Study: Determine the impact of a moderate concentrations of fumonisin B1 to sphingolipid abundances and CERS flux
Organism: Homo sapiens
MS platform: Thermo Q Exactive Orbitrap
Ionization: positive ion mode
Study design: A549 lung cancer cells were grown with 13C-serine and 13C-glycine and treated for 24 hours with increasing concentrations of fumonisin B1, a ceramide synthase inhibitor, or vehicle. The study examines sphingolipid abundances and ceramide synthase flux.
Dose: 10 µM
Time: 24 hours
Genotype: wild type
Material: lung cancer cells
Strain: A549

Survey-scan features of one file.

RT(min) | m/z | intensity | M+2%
11.83 | 756.551 | 2.6e7 | -
11.83 | 1468.133 | 2.1e7 | 44
11.83 | 1506.148 | 5.0e6 | 47
11.83 | 772.527 | 2.3e6 | -
11.83 | 1500.097 | 1.7e6 | -
11.84 | 1452.137 | 4.6e6 | 47
11.84 | 748.528 | 3.7e7 | 38
11.84 | 1482.091 | 4.7e6 | -
11.84 | 770.510 | 2.1e6 | -
11.84 | 607.509 | 1.9e6 | -
11.85 | 796.585 | 1.2e7 | -
11.85 | 1569.168 | 3.3e6 | -
11.85 | 1500.143 | 2.6e6 | 59
11.85 | 692.523 | 2.1e6 | 61
11.86 | 834.601 | 4.5e7 | -
11.86 | 766.574 | 4.1e7 | 10
11.86 | 665.583 | 5.9e6 | 13
11.86 | 704.559 | 2.9e6 | -
11.87 | 792.590 | 1.2e7 | -
11.87 | 1458.091 | 8.0e6 | 58
11.87 | 846.280 | 4.1e6 | -
11.87 | 754.538 | 3.2e6 | -
11.87 | 1468.926 | 2.6e6 | 82
11.87 | 1472.047 | 1.6e6 | 103
11.88 | 766.678 | 1.1e7 | 11
11.88 | 742.575 | 8.6e6 | -
11.88 | 746.510 | 5.2e6 | -
11.88 | 1485.956 | 2.8e6 | 80
11.89 | 724.528 | 1.6e8 | 34
11.89 | 1494.148 | 1.4e7 | 43
11.89 | 583.508 | 1.2e7 | 8
11.89 | 1448.049 | 8.2e6 | 84
11.89 | 1594.178 | 2.7e6 | -
11.89 | 1526.156 | 2.2e6 | -
11.89 | 816.591 | 2.2e6 | -
11.90 | 610.184 | 1.2e7 | 31
11.90 | 1508.105 | 3.5e6 | -
11.90 | 1478.154 | 1.7e6 | 65
11.91 | 768.589 | 4.0e7 | 13
11.91 | 706.574 | 3.5e6 | -
11.91 | 1484.106 | 3.4e7 | 78
11.91 | 1528.169 | 5.8e6 | 46
11.91 | 1504.169 | 2.7e6 | -
11.91 | 1883.430 | 2.0e6 | -
11.92 | 744.591 | 1.7e7 | 14
11.92 | 1544.161 | 5.3e6 | -
11.92 | 774.542 | 4.2e6 | -
11.92 | 822.601 | 4.1e6 | 18
11.93 | 1520.164 | 1.9e8 | 46
11.93 | 777.328 | 1.5e8 | 6
11.93 | 820.359 | 1.5e7 | 13
11.93 | 1519.597 | 1.4e7 | 26
11.93 | 1536.623 | 1.2e7 | 24
11.93 | 553.568 | 1.0e7 | 10
11.93 | 782.283 | 8.4e6 | 9
11.93 | 700.528 | 5.1e6 | -
11.93 | 571.579 | 4.9e6 | -
11.93 | 1541.579 | 2.9e6 | -
11.93 | 1461.105 | 2.8e6 | -
11.93 | 1151.365 | 2.2e6 | -
11.94 | 760.585 | 2.3e9 | 13
11.94 | 760.304 | 4.5e8 | 4
11.94 | 782.567 | 5.5e7 | -
11.94 | 1534.120 | 2.2e6 | -
11.94 | 1552.171 | 1.8e6 | -
11.94 | 1531.656 | 1.7e6 | -
11.95 | 818.607 | 3.5e6 | 34
11.95 | 776.548 | 2.4e6 | -
11.95 | 1900.455 | 2.0e6 | 54
11.95 | 798.258 | 1.7e6 | -
11.96 | 798.541 | 6.4e6 | 15
11.96 | 1570.178 | 5.7e6 | -
11.96 | 1542.145 | 3.5e6 | -
11.96 | 775.545 | 2.3e6 | -
11.96 | 1525.180 | 2.0e6 | -
11.96 | 1900.956 | 1.7e6 | -
11.97 | 1478.117 | 1.6e7 | 103
11.97 | 1152.368 | 1.9e6 | -
11.98 | 784.571 | 2.6e6 | -
11.98 | 730.574 | 2.2e6 | -
11.98 | 1438.077 | 1.9e6 | -
11.98 | 718.538 | 4.7e7 | 65
11.98 | 577.519 | 1.6e7 | 8
11.98 | 860.617 | 6.9e6 | 19
11.99 | 750.544 | 4.8e7 | 45
11.99 | 1510.122 | 1.1e7 | 84
11.99 | 609.524 | 3.5e6 | -
11.99 | 320.170 | 1.9e6 | -
11.99 | 1468.075 | 1.8e6 | -
11.99 | 772.525 | 1.8e6 | -
11.99 | 740.521 | 1.6e6 | 59
12.00 | 748.586 | 2.1e7 | 13
12.00 | 735.628 | 2.6e6 | -
12.00 | 1508.156 | 2.1e6 | 46
12.01 | 1533.613 | 4.8e6 | -
12.01 | 1554.185 | 2.6e6 | 59
12.02 | 794.606 | 3.8e7 | 13
12.02 | 1536.139 | 4.7e6 | 71
12.03 | 774.318 | 2.6e8 | 5
12.03 | 791.344 | 5.2e7 | 5
12.03 | 1546.180 | 3.0e7 | 45
12.03 | 1547.629 | 9.0e6 | 27
12.03 | 796.299 | 8.1e6 | 7
12.03 | 732.591 | 7.2e6 | 10
12.03 | 834.375 | 4.7e6 | -
12.03 | 1564.655 | 2.3e6 | -
12.03 | 1580.201 | 2.2e6 | 53
12.04 | 798.600 | 8.3e6 | 15
12.04 | 1504.132 | 5.3e6 | 109
12.04 | 550.629 | 4.1e6 | -
12.04 | 1563.211 | 2.3e6 | 49
12.04 | 802.626 | 2.2e6 | -
12.04 | 1496.098 | 1.6e6 | -
12.04 | 803.632 | 4.7e7 | 14
12.05 | 786.601 | 8.1e8 | 14
12.05 | 834.601 | 3.2e7 | -
12.05 | 1572.195 | 3.0e7 | 50
12.05 | 808.583 | 2.9e7 | -
12.05 | 1589.227 | 3.2e6 | 56
12.05 | 1621.198 | 2.8e6 | -
12.06 | 1530.147 | 1.2e7 | 83
12.06 | 1492.115 | 2.2e6 | -
12.07 | 744.554 | 8.9e7 | 50
12.07 | 603.535 | 2.1e7 | 8
12.07 | 792.554 | 9.6e6 | 83
12.07 | 1488.099 | 3.3e6 | -
12.07 | 824.556 | 2.7e6 | -
12.07 | 651.535 | 2.0e6 | -
12.08 | 766.537 | 4.3e6 | -
12.10 | 1596.195 | 1.3e7 | 47
12.10 | 1620.196 | 3.2e6 | -
12.10 | 1622.206 | 2.7e6 | 29
12.10 | 1535.180 | 2.3e6 | -
12.11 | 1554.147 | 7.6e6 | -
12.11 | 813.610 | 6.4e6 | -
12.11 | 832.583 | 5.5e6 | -
12.11 | 820.622 | 2.7e6 | -
12.11 | 1560.196 | 2.1e6 | 37
12.11 | 810.601 | 1.8e8 | -
12.11 | 1514.107 | 6.6e6 | 58
12.11 | 1578.145 | 3.0e6 | -
12.12 | 1536.098 | 4.7e6 | -
12.12 | 1512.098 | 3.7e6 | -
12.13 | 770.561 | 1.4e8 | 9
12.13 | 768.555 | 1.2e8 | -
12.13 | 627.535 | 3.3e7 | 10
12.13 | 1538.107 | 1.3e7 | 79
12.13 | 1520.100 | 2.0e6 | 62
12.13 | 1528.129 | 2.0e6 | -
12.14 | 718.575 | 3.2e7 | -
12.14 | 790.536 | 4.1e6 | 105
12.15 | 738.544 | 6.7e6 | 43
12.15 | 758.606 | 2.6e6 | -
12.17 | 676.528 | 1.7e6 | 48
12.18 | 824.617 | 3.9e6 | -
12.18 | 494.566 | 1.6e6 | -
12.18 | 537.536 | 4.9e6 | -
12.20 | 720.591 | 6.6e7 | 11
12.20 | 836.617 | 4.9e7 | 15
12.20 | 742.573 | 3.8e6 | -
12.20 | 858.599 | 2.7e6 | -
12.21 | 774.601 | 1.1e8 | 12
12.21 | 738.625 | 1.1e7 | 13
12.21 | 794.570 | 9.2e6 | -
12.21 | 796.579 | 8.7e6 | 8
12.21 | 782.606 | 1.9e6 | 16
12.22 | 779.632 | 9.9e7 | 12
12.22 | 737.586 | 1.6e7 | 11
12.22 | 732.554 | 9.4e6 | 40
12.22 | 778.626 | 3.5e6 | -
12.22 | 596.566 | 3.0e6 | -
12.23 | 726.544 | 1.4e7 | 23
12.23 | 591.535 | 2.2e6 | -
12.25 | 744.591 | 6.5e7 | -
12.25 | 829.648 | 3.0e7 | 15
12.25 | 851.630 | 2.0e6 | -
12.26 | 702.544 | 6.4e7 | 25
12.26 | 766.573 | 4.2e6 | -
12.27 | 1719.585 | 1.3e7 | 22
12.27 | 540.504 | 7.4e6 | 6
12.27 | 575.541 | 6.3e6 | 8
12.27 | 561.524 | 5.0e6 | 7
12.27 | 725.530 | 3.1e6 | -
12.27 | 580.496 | 3.0e6 | -
12.27 | 898.251 | 2.7e6 | -
12.27 | 952.833 | 2.3e6 | -
12.27 | 332.321 | 1.9e6 | -
12.27 | 1404.080 | 1.6e6 | 82
12.28 | 860.296 | 2.7e8 | 5
12.28 | 877.322 | 1.4e8 | 6
12.28 | 882.277 | 2.1e7 | 6
12.28 | 1736.612 | 1.5e7 | 22
12.28 | 920.354 | 1.1e7 | 7
12.28 | 1741.567 | 6.8e6 | 25
12.30 | 862.632 | 1.2e7 | 17
12.31 | 746.606 | 1.9e8 | 12
12.31 | 764.640 | 9.8e6 | 14
12.32 | 800.617 | 3.2e7 | 15
12.32 | 768.588 | 1.5e7 | -
12.32 | 758.570 | 5.2e6 | -
12.32 | 822.599 | 2.3e6 | -
12.32 | 732.590 | 1.9e6 | -
12.32 | 706.567 | 1.8e6 | -
12.32 | 812.617 | 7.3e7 | 13
12.32 | 684.203 | 1.6e7 | 37
12.32 | 818.606 | 3.4e6 | -
12.34 | 776.559 | 1.8e7 | 48
12.34 | 759.638 | 6.8e6 | 52
12.35 | 770.606 | 1.8e7 | -
12.35 | 734.606 | 2.3e6 | -
12.35 | 798.541 | 1.7e6 | -
12.36 | 728.560 | 1.7e7 | 33
12.36 | 896.293 | 3.6e6 | -
12.37 | 874.312 | 5.9e7 | 6
12.37 | 891.338 | 1.7e7 | 7
12.37 | 720.555 | 4.3e6 | 69
12.37 | 708.512 | 1.7e6 | -
12.38 | 607.392 | 3.3e7 | 8
12.38 | 784.583 | 1.1e7 | -
12.38 | 551.329 | 1.1e7 | 7
12.38 | 1347.883 | 3.5e6 | 49
12.39 | 663.454 | 4.3e8 | 11
12.39 | 762.601 | 1.9e8 | 12
12.39 | 680.481 | 7.4e7 | 10
12.39 | 1342.929 | 5.5e7 | 48
12.39 | 685.436 | 1.0e7 | 11
12.39 | 495.266 | 6.5e6 | -
12.39 | 1425.049 | 3.4e6 | 46
12.39 | 2005.377 | 2.3e6 | 92
12.39 | 439.203 | 1.8e6 | -
12.39 | 568.297 | 1.8e6 | -
12.39 | 1325.901 | 1.8e6 | 44
12.39 | 327.078 | 1.7e6 | -
12.39 | 794.606 | 1.5e7 | -
12.39 | 723.512 | 4.9e6 | 13
12.39 | 1514.154 | 3.4e6 | 82
12.39 | 1524.195 | 2.0e6 | -
12.40 | 888.648 | 5.1e6 | 24
12.40 | 721.507 | 2.3e6 | -
12.41 | 752.560 | 1.1e8 | 42
12.41 | 794.710 | 2.5e7 | 14
12.41 | 611.540 | 5.7e6 | 10
12.41 | 820.622 | 4.8e6 | 15
12.41 | 1504.112 | 3.6e6 | -
12.42 | 772.622 | 3.5e7 | 13
12.42 | 785.654 | 1.1e7 | 44
12.42 | 774.541 | 6.5e6 | 24
12.44 | 838.632 | 1.9e7 | 16
12.44 | 1276.355 | 2.0e6 | 108
12.45 | 581.600 | 1.0e7 | 8
12.45 | 599.611 | 5.1e6 | 7
12.45 | 770.571 | 1.2e7 | 80
12.45 | 788.335 | 4.8e6 | -
12.45 | 629.551 | 3.3e6 | 9
12.45 | 1540.169 | 3.1e6 | 93
12.45 | 805.359 | 2.2e6 | -
12.45 | 1498.119 | 1.7e6 | -
12.46 | 1550.211 | 1.7e6 | 51
12.47 | 796.621 | 1.9e7 | 14
12.48 | 756.582 | 3.5e6 | 12
12.48 | 826.632 | 2.5e6 | 25
12.48 | 589.567 | 1.8e6 | -
12.48 | 1558.173 | 1.7e6 | 83
12.49 | 788.617 | 5.4e8 | 14
12.49 | 746.570 | 9.5e7 | 72
12.49 | 605.551 | 2.9e7 | 9
12.49 | 1494.140 | 6.4e6 | 53
12.49 | 1492.133 | 4.0e6 | -
12.50 | 810.599 | 2.9e7 | -
12.50 | 1576.227 | 1.5e7 | 55
12.50 | 1534.179 | 8.4e6 | 107
12.50 | 769.556 | 3.5e6 | -
12.52 | 778.576 | 5.5e6 | 54
12.52 | 796.586 | 3.9e6 | 83
12.52 | 770.559 | 3.0e6 | -
12.52 | 826.573 | 2.7e6 | -
12.53 | 716.560 | 2.1e6 | 26
12.54 | 758.606 | 2.2e6 | -
12.55 | 584.525 | 2.0e6 | 8
12.56 | 811.670 | 2.4e7 | 49
12.56 | 776.618 | 3.8e6 | 16
12.57 | 822.638 | 4.0e6 | -
12.57 | 549.488 | 2.1e6 | 11
12.57 | 833.651 | 2.0e6 | 55
12.58 | 772.587 | 1.2e7 | 43
12.58 | 631.567 | 2.2e6 | -
12.59 | 814.633 | 9.9e7 | 13
12.59 | 836.615 | 1.1e7 | -
12.59 | 760.622 | 3.9e6 | 11
12.63 | 960.290 | 1.9e7 | 6
12.63 | 977.317 | 1.5e7 | 5
12.63 | 864.649 | 6.2e6 | 16
12.63 | 982.272 | 3.0e6 | 7
12.64 | 776.559 | 1.9e6 | -
12.65 | 754.576 | 1.1e7 | 35
12.65 | 803.665 | 4.0e6 | 92
12.66 | 773.654 | 2.1e6 | -
12.70 | 799.670 | 8.7e6 | 58
12.70 | 782.652 | 1.6e6 | 70
12.71 | 704.560 | 2.1e6 | 62
12.72 | 831.687 | 2.6e6 | -
12.73 | 798.639 | 3.1e6 | -
12.77 | 890.665 | 3.4e6 | 17
12.78 | 748.623 | 1.4e7 | 12
12.78 | 770.605 | 1.7e6 | -
12.79 | 565.568 | 1.2e7 | 7
12.79 | 587.549 | 1.9e6 | -
12.80 | 829.681 | 3.6e6 | -
12.80 | 802.633 | 7.9e6 | -
12.81 | 758.223 | 1.4e7 | 55
12.81 | 522.598 | 2.2e6 | 8
12.82 | 730.576 | 2.1e7 | 29
12.82 | 840.649 | 8.8e6 | 14
12.84 | 772.623 | 1.2e7 | -
12.84 | 780.592 | 4.5e6 | 45
12.85 | 332.321 | 3.4e6 | -
12.86 | 603.573 | 1.5e7 | 8
12.86 | 568.536 | 1.4e7 | 8
12.86 | 608.528 | 8.4e6 | 7
12.86 | 316.290 | 2.0e6 | -
12.88 | 828.649 | 2.9e6 | 14
12.90 | 798.602 | 2.1e6 | 71
12.92 | 774.638 | 2.0e7 | 12
12.92 | 796.621 | 2.7e6 | -
12.93 | 809.652 | 6.2e6 | 86
12.93 | 819.686 | 2.1e6 | 12
12.93 | 817.680 | 1.6e6 | -
12.94 | 787.670 | 4.4e7 | 90
12.94 | 810.683 | 1.9e6 | 72
12.96 | 866.664 | 5.4e6 | 17
12.99 | 813.686 | 1.3e8 | 104
12.99 | 822.741 | 3.1e7 | 12
12.99 | 790.634 | 8.5e6 | 13
12.99 | 848.653 | 1.7e6 | -
13.00 | 835.667 | 1.7e7 | 101
13.01 | 844.723 | 3.9e6 | -
13.03 | 609.632 | 2.2e7 | 9
13.04 | 627.642 | 1.2e7 | 8
13.04 | 608.626 | 1.6e6 | -
13.05 | 649.624 | 5.7e6 | 10
13.05 | 586.541 | 5.1e6 | 8
13.06 | 551.504 | 6.6e6 | 8
13.06 | 591.497 | 2.7e6 | 8
13.07 | 774.602 | 3.3e6 | 55
13.09 | 824.654 | 2.2e6 | 13
13.11 | 816.650 | 1.9e7 | 13
13.11 | 838.631 | 2.7e6 | -
13.18 | 839.702 | 2.1e6 | 82
13.19 | 339.290 | 1.7e6 | -
13.20 | 612.557 | 9.5e6 | 9
13.20 | 577.520 | 8.5e6 | 8
13.20 | 617.512 | 6.1e6 | 8
13.21 | 791.693 | 5.1e6 | 8
13.21 | 864.646 | 1.6e6 | -
13.21 | 842.664 | 1.0e7 | 14
13.21 | 790.690 | 2.2e6 | -
13.26 | 782.607 | 1.6e6 | 36
13.27 | 839.689 | 2.2e6 | -
13.27 | 855.684 | 2.1e6 | 12
13.28 | 817.708 | 1.4e7 | 11
13.28 | 833.703 | 1.3e7 | 12
13.28 | 823.667 | 1.6e6 | 105
13.29 | 801.686 | 1.0e7 | 107
13.30 | 655.604 | 1.8e7 | 9
13.30 | 831.698 | 1.2e7 | -
13.30 | 660.559 | 8.2e6 | -
13.30 | 638.576 | 8.0e6 | 8
13.30 | 620.567 | 4.0e6 | 10
13.31 | 648.630 | 2.0e6 | 100
13.32 | 828.694 | 1.0e7 | 103
13.32 | 810.683 | 6.9e6 | 99
13.33 | 850.674 | 5.6e6 | 94
13.34 | 603.535 | 2.0e6 | 8
13.34 | 827.701 | 2.7e6 | -
13.35 | 832.242 | 9.5e6 | 63
13.39 | 892.681 | 2.4e6 | -
13.43 | 868.680 | 3.2e6 | 16
13.46 | 758.607 | 1.7e6 | 24
13.49 | 593.599 | 8.3e6 | 7
13.53 | 812.699 | 4.0e6 | 90
13.53 | 834.680 | 2.6e6 | 96
13.53 | 978.850 | 1.7e6 | -
13.55 | 631.604 | 2.2e7 | 9
13.55 | 596.567 | 1.7e7 | 8
13.55 | 636.559 | 1.2e7 | 7
13.55 | 332.321 | 4.4e6 | -
13.55 | 344.321 | 4.1e6 | -
13.56 | 681.619 | 9.4e6 | 10
13.56 | 686.574 | 4.4e6 | 9
13.56 | 664.593 | 4.1e6 | 10
13.57 | 508.545 | 2.0e6 | 8
13.60 | 785.740 | 3.1e7 | 14
13.60 | 790.695 | 4.5e6 | 14
13.60 | 540.504 | 3.7e6 | -
13.60 | 894.695 | 1.6e6 | 18
13.61 | 802.669 | 2.7e6 | 14
13.64 | 817.707 | 9.4e7 | 12
13.64 | 815.701 | 6.9e7 | -
13.64 | 839.689 | 1.7e7 | 11
13.64 | 837.682 | 1.3e7 | -
